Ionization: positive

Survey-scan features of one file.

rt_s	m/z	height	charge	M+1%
813	721.863	1.7e2	2	112
813	816.404	1.6e2	2	80
813	829.462	1.4e2	-	-
813	785.310	1.0e2	-	-
813	817.900	9.2e1	-	-
813	761.465	8.6e1	-	-
813	787.296	6.6e1	-	-
813	712.279	5.5e1	-	-
813	817.421	2.2e2	1	43
813	797.340	1.5e2	-	-
813	560.390	1.5e2	-	-
813	830.486	1.4e2	-	-
813	597.393	1.2e2	-	-
813	487.303	1.0e2	-	-
813	659.278	9.3e1	-	-
813	307.220	6.9e1	-	-
813	243.878	6.9e1	-	-
813	407.235	6.1e1	-	-
813	685.270	5.7e1	1	68
813	896.254	5.6e1	-	-
814	606.241	9.2e1	-	-
814	281.170	7.8e1	-	-
814	795.909	7.3e1	1	43
814	759.450	7.0e1	-	-
814	828.488	5.9e1	-	-
814	706.273	5.9e1	-	-
814	281.061	1.6e2	1	20
814	749.336	1.3e2	-	-
814	788.329	1.3e2	-	-
814	751.329	1.1e2	1	52
814	470.281	9.0e1	-	-
814	765.386	7.3e1	-	-
814	760.442	5.9e1	-	-
815	717.400	1.7e2	-	-
815	778.406	8.6e1	-	-
815	873.462	7.4e1	-	-
815	897.428	7.3e1	-	-
815	795.899	6.5e1	1	48
815	743.456	6.0e1	-	-
815	742.457	5.6e1	-	-
